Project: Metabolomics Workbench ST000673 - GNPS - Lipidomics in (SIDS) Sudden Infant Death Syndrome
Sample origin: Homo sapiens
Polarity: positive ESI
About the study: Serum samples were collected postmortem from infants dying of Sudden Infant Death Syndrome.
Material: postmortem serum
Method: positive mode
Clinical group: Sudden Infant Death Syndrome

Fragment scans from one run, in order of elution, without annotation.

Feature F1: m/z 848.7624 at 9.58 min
848.7603 ... 1.000
761.5862 ... 0.170
102.1290 ... 0.142
575.5014 ... 0.038
760.5854 ... 0.033
74.0985 ... 0.029
88.1132 ... 0.027
184.0731 ... 0.021
831.6528 ... 0.010
100.1136 ... 0.010
723.3224 ... 0.009
589.5113 ... 0.007
846.6648 ... 0.007
101.1119 ... 0.006

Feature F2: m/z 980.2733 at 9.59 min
980.2762 ... 1.000
963.7292 ... 0.459
429.0866 ... 0.112
281.0521 ... 0.084
355.0673 ... 0.079
503.1056 ... 0.072
655.4900 ... 0.047
291.2308 ... 0.039
341.0174 ... 0.038
822.6590 ... 0.035
221.0834 ... 0.032
415.0323 ... 0.023
963.2598 ... 0.018
266.9970 ... 0.015

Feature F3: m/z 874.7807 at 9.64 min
874.7734 ... 1.000
787.5989 ... 0.286
102.1290 ... 0.190
601.5139 ... 0.054
74.0986 ... 0.045
184.0728 ... 0.036
786.5997 ... 0.035
816.6829 ... 0.010
759.5631 ... 0.010
75.1009 ... 0.010
100.1136 ... 0.010
857.6545 ... 0.009
857.7693 ... 0.007
101.1092 ... 0.006

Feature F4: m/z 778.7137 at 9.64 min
481.4252 ... 1.000
561.4879 ... 0.906
519.4410 ... 0.750
479.4092 ... 0.217
493.4255 ... 0.177
589.5198 ... 0.149
533.4558 ... 0.137
743.6216 ... 0.115
507.4413 ... 0.113
547.4725 ... 0.104
505.4221 ... 0.103
575.5016 ... 0.079
521.4572 ... 0.074
761.6603 ... 0.065

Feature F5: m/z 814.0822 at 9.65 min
184.0726 ... 1.000
493.4249 ... 0.137
745.5323 ... 0.101
575.4956 ... 0.094
287.2375 ... 0.084
517.4183 ... 0.066
783.6572 ... 0.063
599.5004 ... 0.060
519.4397 ... 0.056
541.4177 ... 0.048
795.6664 ... 0.046
88.1138 ... 0.042
577.5029 ... 0.040
571.4678 ... 0.039

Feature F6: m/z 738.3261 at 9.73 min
521.4575 ... 1.000
439.3771 ... 0.595
493.4246 ... 0.199
465.3813 ... 0.191
467.4052 ... 0.142
577.5186 ... 0.085
549.4921 ... 0.065
721.7147 ... 0.054
495.4304 ... 0.045
689.6650 ... 0.040
183.1714 ... 0.031
149.1281 ... 0.025
439.4411 ... 0.021
183.1768 ... 0.020

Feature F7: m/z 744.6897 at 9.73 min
744.6847 ... 1.000
470.4195 ... 0.155
526.4816 ... 0.143
527.4831 ... 0.131
498.4492 ... 0.125
469.4147 ... 0.121
525.4801 ... 0.094
497.4469 ... 0.087
499.4513 ... 0.087
471.4223 ... 0.075
468.4116 ... 0.054
496.4462 ... 0.038
442.3878 ... 0.037
441.3739 ... 0.030

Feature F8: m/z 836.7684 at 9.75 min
836.7629 ... 1.000
88.1138 ... 0.733
577.5178 ... 0.309
549.4840 ... 0.026
834.0885 ... 0.021

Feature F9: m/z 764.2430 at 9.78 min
617.1732 ... 1.000
467.4075 ... 0.357
547.4730 ... 0.300
519.4423 ... 0.264
579.5306 ... 0.189
616.1738 ... 0.170
465.3885 ... 0.127
575.5029 ... 0.083
491.4048 ... 0.073
184.0721 ... 0.070
523.4648 ... 0.058
704.3041 ... 0.051
491.4215 ... 0.049
521.4484 ... 0.046

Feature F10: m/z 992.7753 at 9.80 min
992.7632 ... 1.000
116.1440 ... 0.173
647.4994 ... 0.116
671.5103 ... 0.077
797.6701 ... 0.040
792.7072 ... 0.035
671.4821 ... 0.031
601.5350 ... 0.028
385.2635 ... 0.022
573.4799 ... 0.020
975.6789 ... 0.018
975.7462 ... 0.018
519.4078 ... 0.018
911.5172 ... 0.018

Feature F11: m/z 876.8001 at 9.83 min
876.7960 ... 1.000
102.1290 ... 0.378
789.6045 ... 0.028
74.0989 ... 0.023
100.1130 ... 0.012
603.5380 ... 0.012
761.5869 ... 0.012
184.0729 ... 0.010
577.5165 ... 0.008

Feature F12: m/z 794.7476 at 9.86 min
577.5088 ... 1.000
496.4430 ... 0.934
497.4465 ... 0.861
521.4467 ... 0.816
520.4427 ... 0.726
576.5050 ... 0.562
495.4370 ... 0.480
519.4376 ... 0.257
549.4771 ... 0.232
494.4257 ... 0.180
548.4722 ... 0.148
575.5010 ... 0.136
551.4904 ... 0.130
493.4184 ... 0.110

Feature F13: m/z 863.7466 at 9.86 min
552.5041 ... 1.000
551.5020 ... 0.449
88.1133 ... 0.403
846.7244 ... 0.202
823.6780 ... 0.061
590.4872 ... 0.058
197.0793 ... 0.046
89.1164 ... 0.044
576.5015 ... 0.040
578.5223 ... 0.039
589.4852 ... 0.037
550.4960 ... 0.026
604.5374 ... 0.025
762.5945 ... 0.025

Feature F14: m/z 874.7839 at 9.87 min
874.7777 ... 1.000
74.0987 ... 0.152
787.6018 ... 0.088
100.1134 ... 0.018
184.0727 ... 0.014
570.4590 ... 0.012
759.5756 ... 0.011
786.5952 ... 0.011
646.4918 ... 0.011
594.4576 ... 0.009
575.5011 ... 0.009

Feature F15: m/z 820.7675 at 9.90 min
603.5247 ... 1.000
521.4487 ... 0.949
523.4635 ... 0.927
522.4592 ... 0.827
520.4440 ... 0.727
602.5215 ... 0.631
803.7018 ... 0.554
575.4948 ... 0.541
547.4625 ... 0.526
524.4750 ... 0.464
525.4779 ... 0.444
546.4591 ... 0.444
574.4899 ... 0.343
577.5093 ... 0.338

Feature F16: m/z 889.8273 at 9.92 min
578.5215 ... 1.000
577.5178 ... 0.534
872.7396 ... 0.249
88.1135 ... 0.126
616.4993 ... 0.039
576.5049 ... 0.034
590.4841 ... 0.023

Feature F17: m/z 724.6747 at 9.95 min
507.4779 ... 1.000
724.6784 ... 0.749
451.4085 ... 0.232
563.5220 ... 0.204
439.3714 ... 0.194
707.6477 ... 0.185
535.5253 ... 0.122
481.4478 ... 0.116
465.3935 ... 0.100
481.4664 ... 0.087
425.3949 ... 0.082
479.4493 ... 0.080
609.5405 ... 0.065
467.4045 ... 0.064

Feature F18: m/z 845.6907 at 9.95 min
548.4730 ... 1.000
546.4583 ... 0.957
600.5048 ... 0.954
550.4897 ... 0.876
828.7124 ... 0.875
602.5201 ... 0.773
604.5355 ... 0.603
547.4706 ... 0.594
545.4549 ... 0.544
549.4860 ... 0.500
599.5025 ... 0.401
572.4731 ... 0.340
601.5164 ... 0.320
574.4904 ... 0.281

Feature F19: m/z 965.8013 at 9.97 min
88.1129 ... 1.000
429.3724 ... 0.113
948.7697 ... 0.098
89.1160 ... 0.093
651.5327 ... 0.092
652.5269 ... 0.088
878.7209 ... 0.074
878.6851 ... 0.059
652.5489 ... 0.054
948.8021 ... 0.054
214.1553 ... 0.049
948.6475 ... 0.046

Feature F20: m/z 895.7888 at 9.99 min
550.4896 ... 1.000
549.4863 ... 0.677
878.7258 ... 0.321
650.5207 ... 0.254
596.4733 ... 0.199
574.4882 ... 0.117
622.4857 ... 0.116
595.4711 ... 0.100
624.5052 ... 0.092
649.5167 ... 0.084
311.2379 ... 0.072
573.4891 ... 0.069
621.4828 ... 0.050
600.5068 ... 0.049

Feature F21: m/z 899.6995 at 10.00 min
601.5089 ... 1.000
602.5123 ... 0.901
882.7496 ... 0.822
600.5022 ... 0.723
599.4957 ... 0.396
603.5240 ... 0.312
604.5259 ... 0.238
598.4917 ... 0.139
864.7425 ... 0.067
597.4839 ... 0.050
881.7396 ... 0.043
812.6108 ... 0.028
263.2360 ... 0.026

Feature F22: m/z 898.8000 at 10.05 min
881.7476 ... 1.000
601.5114 ... 0.923
599.4957 ... 0.695
600.5067 ... 0.663
603.5245 ... 0.611
602.5222 ... 0.506
598.4902 ... 0.424
597.4854 ... 0.145
576.5060 ... 0.118
577.5067 ... 0.107
863.7411 ... 0.098
575.4998 ... 0.068
625.5085 ... 0.065
624.5067 ... 0.048

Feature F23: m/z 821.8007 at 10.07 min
522.4560 ... 1.000
604.5341 ... 0.836
521.4528 ... 0.800
524.4716 ... 0.795
576.5028 ... 0.788
548.4719 ... 0.733
523.4675 ... 0.610
547.4688 ... 0.525
575.4998 ... 0.501
603.5307 ... 0.479
520.4422 ... 0.211
550.4896 ... 0.198
804.7121 ... 0.191
549.4849 ... 0.130

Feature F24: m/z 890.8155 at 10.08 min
890.8087 ... 1.000
88.1134 ... 0.522
577.5150 ... 0.151
603.5302 ... 0.059
575.4999 ... 0.023
873.7438 ... 0.022
887.9629 ... 0.013

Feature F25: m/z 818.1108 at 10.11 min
518.5304 ... 1.000
184.0748 ... 0.541
519.4477 ... 0.505
800.7726 ... 0.446
601.5085 ... 0.382
521.4590 ... 0.297
600.6152 ... 0.251
521.4374 ... 0.175
577.5229 ... 0.154
799.6981 ... 0.145
538.5525 ... 0.119
520.4515 ... 0.088
601.5367 ... 0.063
252.2706 ... 0.061

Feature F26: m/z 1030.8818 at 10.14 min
1030.8691 ... 1.000
935.5530 ... 0.760
995.6524 ... 0.170
965.5959 ... 0.128
881.5689 ... 0.126
1013.6845 ... 0.114
851.5312 ... 0.090
711.2972 ... 0.085
863.5484 ... 0.081
102.1290 ... 0.066
953.5741 ... 0.062
855.7393 ... 0.059
821.4739 ... 0.058
175.1439 ... 0.051

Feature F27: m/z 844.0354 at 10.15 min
565.5122 ... 1.000
544.5537 ... 0.798
544.5335 ... 0.710
250.2569 ... 0.458
602.5121 ... 0.387
184.0752 ... 0.071

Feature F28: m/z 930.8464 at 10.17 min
930.8409 ... 1.000
102.1293 ... 0.146
74.0985 ... 0.046
88.1130 ... 0.032
601.5229 ... 0.013
575.4954 ... 0.011
75.1018 ... 0.010
601.5081 ... 0.008
603.5236 ... 0.007
625.4991 ... 0.006

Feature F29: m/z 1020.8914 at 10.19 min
1020.8806 ... 1.000
116.1442 ... 0.676
877.7222 ... 0.357
878.7145 ... 0.224
1003.6925 ... 0.223
1003.6733 ... 0.128
88.1136 ... 0.101
140.1192 ... 0.098
1003.7944 ... 0.093
904.7343 ... 0.091
903.7405 ... 0.075
139.1261 ... 0.055
877.7629 ... 0.043
904.7552 ... 0.029

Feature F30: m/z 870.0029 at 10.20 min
570.5580 ... 1.000
782.5601 ... 0.976
88.1115 ... 0.647
852.7505 ... 0.367
601.5199 ... 0.342
598.6122 ... 0.341
572.5665 ... 0.267
184.0749 ... 0.265
852.6869 ... 0.244
523.4662 ... 0.192
264.2417 ... 0.181
852.7891 ... 0.163
782.5894 ... 0.078
782.6170 ... 0.078

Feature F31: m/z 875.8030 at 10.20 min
577.5096 ... 1.000
578.5136 ... 0.992
858.7507 ... 0.901
601.5085 ... 0.864
576.5028 ... 0.831
602.5131 ... 0.826
575.4948 ... 0.579
579.5246 ... 0.448
600.5047 ... 0.404
580.5260 ... 0.350
574.4899 ... 0.248
840.7379 ... 0.140
603.5247 ... 0.104
604.5255 ... 0.102

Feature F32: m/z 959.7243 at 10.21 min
877.7224 ... 1.000
116.1444 ... 0.707
102.1284 ... 0.195
801.6771 ... 0.116
117.1462 ... 0.105
901.7407 ... 0.103
877.6864 ... 0.093
103.1330 ... 0.082
877.7640 ... 0.070
928.7247 ... 0.066
88.1133 ... 0.055
143.1219 ... 0.041
872.7025 ... 0.038
844.6989 ... 0.038

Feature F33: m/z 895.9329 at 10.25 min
116.1441 ... 1.000
88.1136 ... 0.674
89.1177 ... 0.178
117.1471 ... 0.164
808.5836 ... 0.061
827.7027 ... 0.046
580.5361 ... 0.038
830.6596 ... 0.034
892.9904 ... 0.027

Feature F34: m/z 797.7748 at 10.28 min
524.4749 ... 1.000
523.4716 ... 0.577
552.5066 ... 0.570
496.4438 ... 0.469
580.5384 ... 0.451
495.4408 ... 0.283
551.5029 ... 0.184
579.5342 ... 0.166

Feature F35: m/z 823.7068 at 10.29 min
524.4724 ... 1.000
550.4885 ... 0.979
578.5196 ... 0.951
523.4695 ... 0.796
549.4854 ... 0.692
577.5167 ... 0.617
606.5521 ... 0.448
522.4585 ... 0.426
521.4554 ... 0.272
552.5067 ... 0.194
605.5486 ... 0.163
551.5012 ... 0.098
806.7302 ... 0.079
265.2527 ... 0.037

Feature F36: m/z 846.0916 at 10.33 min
758.5696 ... 1.000
546.5607 ... 0.441
601.5181 ... 0.427
184.0693 ... 0.345
547.4835 ... 0.306
549.4747 ... 0.255
548.5643 ... 0.204
795.7411 ... 0.184
759.5684 ... 0.180
546.5506 ... 0.102
828.6670 ... 0.063
549.5012 ... 0.051

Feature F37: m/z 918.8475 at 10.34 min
613.8898 ... 1.000
614.8945 ... 0.608
918.8431 ... 0.533
88.1137 ... 0.153
612.8834 ... 0.080
615.8961 ... 0.041

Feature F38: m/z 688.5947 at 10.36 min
369.3502 ... 1.000
688.6006 ... 0.224
367.3346 ... 0.152
503.3013 ... 0.072
161.1331 ... 0.029
259.2389 ... 0.025
247.2386 ... 0.024
368.1797 ... 0.022
243.2074 ... 0.021

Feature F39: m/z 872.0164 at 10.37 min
575.5042 ... 1.000
551.5002 ... 0.731
603.5450 ... 0.549
549.4884 ... 0.523
577.5056 ... 0.370
784.6037 ... 0.367
184.0747 ... 0.321
576.5010 ... 0.222
573.4965 ... 0.221
601.5060 ... 0.189
547.4672 ... 0.162
854.8289 ... 0.135
600.5068 ... 0.113
598.4906 ... 0.113

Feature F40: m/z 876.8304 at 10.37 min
577.5075 ... 1.000
603.5218 ... 0.996
579.5212 ... 0.872
602.5189 ... 0.867
576.5033 ... 0.866
578.5182 ... 0.828
859.7625 ... 0.376
575.5006 ... 0.364
601.5161 ... 0.297
604.5358 ... 0.080
605.5365 ... 0.079
841.7520 ... 0.057
264.2392 ... 0.037
263.2365 ... 0.035

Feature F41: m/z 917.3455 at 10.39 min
917.3403 ... 1.000
612.8817 ... 0.932
613.8886 ... 0.687
611.8770 ... 0.161
614.8934 ... 0.101

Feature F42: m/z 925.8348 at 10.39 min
578.5206 ... 1.000
604.5358 ... 0.668
577.5168 ... 0.635
908.7730 ... 0.484
603.5320 ... 0.382
626.5203 ... 0.350
652.5367 ... 0.284
624.5055 ... 0.171
625.5168 ... 0.167
628.5359 ... 0.147
651.5305 ... 0.114
313.2531 ... 0.087
623.5020 ... 0.076
627.5317 ... 0.069

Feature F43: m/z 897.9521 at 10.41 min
598.5861 ... 1.000
810.5868 ... 0.893
576.5027 ... 0.668
880.7451 ... 0.566
624.5055 ... 0.527
810.6104 ... 0.448
880.8109 ... 0.398
600.5131 ... 0.387
782.5699 ... 0.324
575.4975 ... 0.320
578.5356 ... 0.245
551.4928 ... 0.240
880.8601 ... 0.239
602.5179 ... 0.237

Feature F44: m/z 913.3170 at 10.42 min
913.3193 ... 1.000
609.8649 ... 0.324
608.8594 ... 0.269
610.8715 ... 0.254
611.8766 ... 0.180
591.5341 ... 0.089
612.8828 ... 0.085
894.8632 ... 0.073
592.5384 ... 0.061
895.8635 ... 0.057
613.8906 ... 0.041
896.7786 ... 0.027
607.8497 ... 0.025
601.5118 ... 0.023

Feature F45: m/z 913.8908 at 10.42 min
895.8638 ... 1.000
592.5358 ... 0.590
591.5345 ... 0.293
609.8651 ... 0.292
610.8707 ... 0.281
896.7691 ... 0.252
611.8772 ... 0.223
626.5219 ... 0.126
612.8871 ... 0.110
615.6273 ... 0.103
614.5162 ... 0.102
264.2681 ... 0.087
613.5159 ... 0.053
613.8890 ... 0.052

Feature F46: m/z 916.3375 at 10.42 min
916.3370 ... 1.000
612.8852 ... 0.565
611.8782 ... 0.471
613.8887 ... 0.246
610.8714 ... 0.047
614.8895 ... 0.018

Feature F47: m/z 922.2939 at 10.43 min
922.2983 ... 1.000
577.5212 ... 0.058
601.5219 ... 0.040
616.8900 ... 0.032
623.5067 ... 0.030
905.7482 ... 0.027
617.8935 ... 0.027
649.5138 ... 0.024
615.8956 ... 0.020
625.5169 ... 0.016
614.8883 ... 0.016
649.5368 ... 0.012
612.8797 ... 0.010
613.8745 ... 0.009

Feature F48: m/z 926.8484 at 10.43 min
627.5322 ... 1.000
909.7875 ... 0.742
629.5485 ... 0.651
603.5331 ... 0.648
601.5180 ... 0.407
599.5026 ... 0.289
653.5487 ... 0.122
891.7790 ... 0.121
577.5184 ... 0.090
625.5162 ... 0.089
631.5652 ... 0.086
289.2529 ... 0.067
339.2893 ... 0.061
580.5369 ... 0.042

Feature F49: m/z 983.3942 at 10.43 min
983.3889 ... 1.000
100.1136 ... 0.283
88.1151 ... 0.190
74.0995 ... 0.071
101.1100 ... 0.058
603.5269 ... 0.057
102.1278 ... 0.044
83.0874 ... 0.037
980.7296 ... 0.036
357.0652 ... 0.033

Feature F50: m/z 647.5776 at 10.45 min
647.5769 ... 1.000
369.3507 ... 0.263
367.3345 ... 0.070
359.2993 ... 0.042
441.3846 ... 0.041
189.1593 ... 0.038
365.3198 ... 0.038
191.1885 ... 0.025
247.2325 ... 0.021
227.1768 ... 0.020
347.1848 ... 0.020
217.1926 ... 0.019
233.2284 ... 0.016
147.1118 ... 0.016

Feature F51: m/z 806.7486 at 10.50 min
509.4917 ... 1.000
589.5590 ... 0.937
507.4776 ... 0.724
806.7414 ... 0.621
184.0711 ... 0.555
561.5279 ... 0.414
789.7389 ... 0.404
533.4988 ... 0.333
521.4537 ... 0.251
547.4711 ... 0.223
537.5275 ... 0.213
563.5237 ... 0.197
369.3480 ... 0.183
789.7826 ... 0.099

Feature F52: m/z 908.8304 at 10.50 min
102.1279 ... 1.000
74.0987 ... 0.193
650.5145 ... 0.154
651.5294 ... 0.154
891.7756 ... 0.095
587.5334 ... 0.092
626.5166 ... 0.082
649.5238 ... 0.067
561.5172 ... 0.060
625.5060 ... 0.041
100.1145 ... 0.037
551.5148 ... 0.036
611.5432 ... 0.033
587.5535 ... 0.032

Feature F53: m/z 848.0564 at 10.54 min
760.5809 ... 1.000
551.5045 ... 0.607
550.4947 ... 0.463
549.4878 ... 0.462
548.4755 ... 0.425
601.5339 ... 0.367
575.4990 ... 0.348
578.5383 ... 0.262
574.4874 ... 0.261
761.5803 ... 0.225
602.5229 ... 0.211
547.4651 ... 0.180
550.5115 ... 0.160
830.7540 ... 0.157

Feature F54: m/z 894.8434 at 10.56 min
894.8397 ... 1.000
88.1134 ... 0.102
807.5670 ... 0.099
829.6807 ... 0.067
859.6756 ... 0.056
859.7048 ... 0.052
578.5200 ... 0.039
74.0990 ... 0.031
577.3710 ... 0.031
577.5121 ... 0.029
579.5351 ... 0.029
623.5020 ... 0.021
829.6465 ... 0.018
807.5923 ... 0.016

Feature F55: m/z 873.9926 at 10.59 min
576.5042 ... 1.000
786.5950 ... 0.949
600.5006 ... 0.827
574.5883 ... 0.699
575.5023 ... 0.633
856.7404 ... 0.542
574.4878 ... 0.318
758.5698 ... 0.269
578.5300 ... 0.213
599.4942 ... 0.193
588.5389 ... 0.163
577.5162 ... 0.162
838.7189 ... 0.147
602.5230 ... 0.145

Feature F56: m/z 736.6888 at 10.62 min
736.6878 ... 1.000
88.1134 ... 0.589
88.0786 ... 0.125
701.5575 ... 0.047
719.5705 ... 0.037
116.1455 ... 0.036
701.5837 ... 0.026
683.5723 ... 0.026
184.0710 ... 0.023
431.2749 ... 0.016
370.3436 ... 0.015
519.4436 ... 0.014
179.0005 ... 0.012

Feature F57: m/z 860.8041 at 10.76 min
860.7958 ... 1.000
563.5352 ... 0.596
587.5349 ... 0.524
561.5203 ... 0.450
843.7704 ... 0.194
575.5005 ... 0.120
565.5532 ... 0.107
589.5523 ... 0.088
601.5176 ... 0.077
537.5156 ... 0.036
577.5168 ... 0.032
573.4780 ... 0.028
603.5248 ... 0.024
559.5053 ... 0.022

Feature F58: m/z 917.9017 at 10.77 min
899.8877 ... 1.000
618.5546 ... 0.425
604.5333 ... 0.261
617.5461 ... 0.207
616.5318 ... 0.122
620.5646 ... 0.117
603.5325 ... 0.116
613.8872 ... 0.096
264.2641 ... 0.087
615.6294 ... 0.081
606.5449 ... 0.062
615.5337 ... 0.061
619.5653 ... 0.054
614.6181 ... 0.052

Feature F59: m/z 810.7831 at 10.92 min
537.5242 ... 1.000
810.7889 ... 0.611
184.0728 ... 0.602
593.5855 ... 0.422
750.5742 ... 0.413
509.4971 ... 0.242
565.5504 ... 0.204
793.7571 ... 0.204
523.4724 ... 0.119
370.3470 ... 0.102
551.5048 ... 0.092
369.3480 ... 0.091
321.2128 ... 0.049
751.5591 ... 0.041

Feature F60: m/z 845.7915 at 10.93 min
845.7866 ... 1.000
758.5644 ... 0.719
563.5375 ... 0.682
589.5527 ... 0.417
565.5530 ... 0.222
577.5196 ... 0.088
561.5221 ... 0.080
184.0727 ... 0.078
591.5720 ... 0.048
787.5937 ... 0.045
600.5044 ... 0.040
575.4990 ... 0.030
603.5588 ... 0.029
603.5265 ... 0.026

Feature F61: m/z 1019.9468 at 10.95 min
1019.9471 ... 1.000
369.3512 ... 0.491
937.8154 ... 0.334
885.7855 ... 0.052
130.1600 ... 0.038
737.6834 ... 0.030
731.6591 ... 0.024
913.8199 ... 0.024
912.8205 ... 0.021
102.1288 ... 0.021
243.2094 ... 0.020
651.6161 ... 0.019
577.5327 ... 0.017
175.1503 ... 0.016

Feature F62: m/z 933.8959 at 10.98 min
634.5811 ... 1.000
633.5784 ... 0.661
604.5355 ... 0.580
632.5670 ... 0.387
603.5322 ... 0.354
606.5508 ... 0.325
660.5978 ... 0.226
631.5634 ... 0.191
605.5481 ... 0.183
578.5206 ... 0.162
577.5170 ... 0.104
916.8370 ... 0.104
659.5946 ... 0.093
636.5977 ... 0.043

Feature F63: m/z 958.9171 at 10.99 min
659.5930 ... 1.000
603.5314 ... 0.522
661.6096 ... 0.195
685.6084 ... 0.151
657.5765 ... 0.139
941.8465 ... 0.125
631.5624 ... 0.119
575.5004 ... 0.107
601.5156 ... 0.080
577.5154 ... 0.065
605.5471 ... 0.061
633.5780 ... 0.026
687.6239 ... 0.025
629.5468 ... 0.025

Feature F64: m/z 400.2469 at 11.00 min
88.1146 ... 1.000
400.2497 ... 0.446
271.1567 ... 0.074
383.3669 ... 0.066
102.1279 ... 0.049
383.2891 ... 0.044
88.0814 ... 0.032
187.0063 ... 0.025
383.2690 ... 0.022
233.1888 ... 0.021

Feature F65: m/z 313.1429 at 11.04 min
149.0222 ... 1.000
91.0548 ... 0.713
313.1471 ... 0.471
205.0867 ... 0.282
226.1519 ... 0.081
88.1131 ... 0.076
269.0296 ... 0.063
116.1417 ... 0.044
239.0733 ... 0.040
102.1280 ... 0.034
65.0389 ... 0.023
296.1080 ... 0.022
296.2239 ... 0.022

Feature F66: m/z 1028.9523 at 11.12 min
1028.9448 ... 1.000
870.7810 ... 0.055
88.1139 ... 0.032
869.7712 ... 0.026
100.1136 ... 0.023
869.8051 ... 0.023
1011.9116 ... 0.021
994.0110 ... 0.016
1011.8803 ... 0.010
687.6365 ... 0.008
975.7487 ... 0.007
717.6718 ... 0.006
927.8135 ... 0.006
689.6419 ... 0.006

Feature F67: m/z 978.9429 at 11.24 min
88.1134 ... 1.000
943.8075 ... 0.236
679.6180 ... 0.154
925.7834 ... 0.127
578.5094 ... 0.063
681.6082 ... 0.052
575.4903 ... 0.047

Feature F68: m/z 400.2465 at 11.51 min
88.1134 ... 1.000
400.2504 ... 0.361
383.2759 ... 0.073
271.1552 ... 0.053
74.0984 ... 0.038
383.2215 ... 0.038
102.1291 ... 0.036
382.3098 ... 0.024
339.9982 ... 0.021

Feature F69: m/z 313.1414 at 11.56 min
149.0230 ... 1.000
91.0553 ... 0.712
313.1452 ... 0.566
205.0849 ... 0.284
269.0380 ... 0.069
239.0710 ... 0.049
88.1118 ... 0.046
105.0294 ... 0.042
212.1364 ... 0.034
226.9852 ... 0.032
296.2125 ... 0.028
296.1535 ... 0.027
187.0311 ... 0.026
212.1233 ... 0.023

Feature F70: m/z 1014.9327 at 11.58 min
1014.9388 ... 1.000
601.5143 ... 0.215
717.6693 ... 0.214
715.6545 ... 0.209
997.9160 ... 0.035
629.5489 ... 0.021
691.6550 ... 0.015
713.6384 ... 0.015
689.6474 ... 0.008
687.6230 ... 0.007
603.5367 ... 0.007
263.2384 ... 0.007
979.9037 ... 0.006
719.6934 ... 0.006

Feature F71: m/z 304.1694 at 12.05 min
113.0602 ... 1.000
287.1509 ... 0.309
262.9808 ... 0.287
199.1667 ... 0.208
88.1132 ... 0.177
111.1188 ... 0.154
244.0072 ... 0.106
287.2146 ... 0.080
199.9020 ... 0.077
133.9820 ... 0.076
220.1149 ... 0.070
183.9551 ... 0.064
241.1485 ... 0.062
221.0523 ... 0.059

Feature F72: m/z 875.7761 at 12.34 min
875.7858 ... 1.000
576.5047 ... 0.166
602.5201 ... 0.164
578.5211 ... 0.162
577.5148 ... 0.086
575.5011 ... 0.085
788.6110 ... 0.077
601.5195 ... 0.071
858.7582 ... 0.041
604.5394 ... 0.014
760.5764 ... 0.011
184.0740 ... 0.010
787.5997 ... 0.006
603.5389 ... 0.006

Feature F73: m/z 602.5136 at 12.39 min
88.1138 ... 1.000
417.2609 ... 0.152
416.2553 ... 0.139
133.0833 ... 0.064
177.1107 ... 0.052
525.2104 ... 0.047
555.2520 ... 0.029
178.1174 ... 0.023
89.0591 ... 0.023
415.2485 ... 0.021

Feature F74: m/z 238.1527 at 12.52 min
238.1541 ... 1.000
88.1140 ... 0.772
196.1448 ... 0.333
221.1538 ... 0.315
196.1079 ... 0.219
84.0834 ... 0.145
154.0982 ... 0.135
112.0522 ... 0.117
165.0903 ... 0.093
193.1595 ... 0.082
137.0330 ... 0.079
154.0639 ... 0.073
179.0805 ... 0.064
203.0918 ... 0.061

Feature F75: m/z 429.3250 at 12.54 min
165.0910 ... 1.000
383.3298 ... 0.235
163.1121 ... 0.173
205.1226 ... 0.129
88.1138 ... 0.113
177.0923 ... 0.106
191.1061 ... 0.103
149.0950 ... 0.085
411.3619 ... 0.084
219.1377 ... 0.079
401.3365 ... 0.078
102.1289 ... 0.076
275.1996 ... 0.050
359.2921 ... 0.048

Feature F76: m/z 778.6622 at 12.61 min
743.6201 ... 1.000
778.6555 ... 0.911
473.3274 ... 0.286
221.0474 ... 0.182
761.6275 ... 0.158
116.1436 ... 0.127
725.6061 ... 0.113
461.2926 ... 0.062
491.3389 ... 0.047
237.0412 ... 0.045
489.3220 ... 0.036
713.5660 ... 0.035
193.0160 ... 0.027
579.5233 ... 0.023

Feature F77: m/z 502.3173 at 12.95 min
502.3177 ... 1.000
88.1133 ... 0.287
467.4095 ... 0.043
485.3347 ... 0.038
485.3078 ... 0.019
485.3673 ... 0.009
102.1295 ... 0.009

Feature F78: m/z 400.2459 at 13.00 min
88.1132 ... 1.000
400.2493 ... 0.582
383.2756 ... 0.082
271.1533 ... 0.052
382.3190 ... 0.037
74.0981 ... 0.034
383.2321 ... 0.020

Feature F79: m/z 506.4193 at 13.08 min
116.1436 ... 1.000
506.4199 ... 0.415
88.1130 ... 0.207

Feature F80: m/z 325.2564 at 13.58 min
88.1136 ... 1.000
264.9858 ... 0.294
238.1524 ... 0.233
208.1681 ... 0.176
308.2553 ... 0.141
223.1064 ... 0.120
242.1860 ... 0.097
224.1246 ... 0.087
222.9759 ... 0.087
84.0831 ... 0.083
308.1786 ... 0.063
196.1414 ... 0.061
308.2087 ... 0.060
127.0883 ... 0.050

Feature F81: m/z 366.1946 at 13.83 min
279.0924 ... 1.000
88.1137 ... 0.543
366.1980 ... 0.331
201.0439 ... 0.100
223.1065 ... 0.037
331.2641 ... 0.022

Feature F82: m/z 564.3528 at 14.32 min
564.3585 ... 1.000
547.3297 ... 0.262
547.3833 ... 0.146
361.1896 ... 0.096
547.4747 ... 0.056
88.1139 ... 0.049
133.0854 ... 0.038
529.4571 ... 0.037
529.3198 ... 0.032
177.1221 ... 0.026
477.2759 ... 0.026
193.0063 ... 0.025
174.9901 ... 0.024
89.0613 ... 0.021

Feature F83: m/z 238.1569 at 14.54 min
238.1542 ... 1.000
88.1135 ... 0.670
221.1519 ... 0.313
196.1430 ... 0.274
196.1072 ... 0.147
154.0979 ... 0.140
84.0832 ... 0.112
221.1020 ... 0.089
112.0503 ... 0.084
98.9756 ... 0.078
154.0612 ... 0.078
165.0891 ... 0.074
137.0348 ... 0.070
155.0826 ... 0.069

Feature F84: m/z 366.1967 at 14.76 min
279.0930 ... 1.000
88.1133 ... 0.556
366.1991 ... 0.325
201.0462 ... 0.106
331.2496 ... 0.041
223.1075 ... 0.041
282.1809 ... 0.029
324.1949 ... 0.020

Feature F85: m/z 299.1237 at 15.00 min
187.0004 ... 1.000
130.9386 ... 0.824
299.1266 ... 0.792
243.0645 ... 0.404
96.9512 ... 0.125
88.1150 ... 0.108
153.0120 ... 0.067
281.2472 ... 0.053
212.1383 ... 0.051
102.1290 ... 0.049
57.0747 ... 0.040
156.1029 ... 0.037
282.1746 ... 0.037
238.9435 ... 0.031

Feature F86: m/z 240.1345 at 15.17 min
240.1346 ... 1.000
127.0864 ... 0.560
85.0411 ... 0.266
180.9776 ... 0.112
149.0227 ... 0.101
198.0885 ... 0.093
223.1152 ... 0.083
198.1228 ... 0.063
223.1560 ... 0.047
153.1022 ... 0.039
158.0140 ... 0.034
84.0821 ... 0.032
177.0551 ... 0.029
205.1089 ... 0.027

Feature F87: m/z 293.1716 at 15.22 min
102.1285 ... 1.000
88.1132 ... 0.351
293.1745 ... 0.301
172.9864 ... 0.083
237.1109 ... 0.050
210.1620 ... 0.033
233.0353 ... 0.032
276.1929 ... 0.031
60.0837 ... 0.030
258.1814 ... 0.029
149.0226 ... 0.025
233.0635 ... 0.024
251.1519 ... 0.023
154.9769 ... 0.021

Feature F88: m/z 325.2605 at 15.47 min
88.1133 ... 1.000
264.9893 ... 0.262
208.1684 ... 0.217
223.1086 ... 0.187
238.1570 ... 0.168
308.2558 ... 0.126
242.1830 ... 0.118
196.1421 ... 0.109
308.1815 ... 0.093
222.9739 ... 0.075
266.1916 ... 0.066
265.1453 ... 0.061
181.0624 ... 0.058
180.1770 ... 0.056

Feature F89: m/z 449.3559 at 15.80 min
59.0638 ... 1.000
414.3427 ... 0.063
407.1979 ... 0.057
366.1736 ... 0.050
368.3412 ... 0.047
362.2156 ... 0.046
88.1132 ... 0.046
366.2049 ... 0.043
389.0584 ... 0.037
432.3156 ... 0.035
102.1286 ... 0.033
414.3034 ... 0.031
350.3298 ... 0.028
388.9971 ... 0.028

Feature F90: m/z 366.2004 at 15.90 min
279.0927 ... 1.000
88.1132 ... 0.591
366.1986 ... 0.323
201.0450 ... 0.116
331.2500 ... 0.049
223.1068 ... 0.033
349.2614 ... 0.030
181.0624 ... 0.020

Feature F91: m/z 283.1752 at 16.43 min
114.9610 ... 1.000
171.0241 ... 0.339
227.0842 ... 0.284
196.1446 ... 0.238
88.1137 ... 0.161
102.9699 ... 0.147
162.9882 ... 0.122
223.0532 ... 0.122
154.0965 ... 0.110
241.1546 ... 0.101
223.1074 ... 0.100
163.0248 ... 0.090
96.9526 ... 0.089
181.9811 ... 0.081
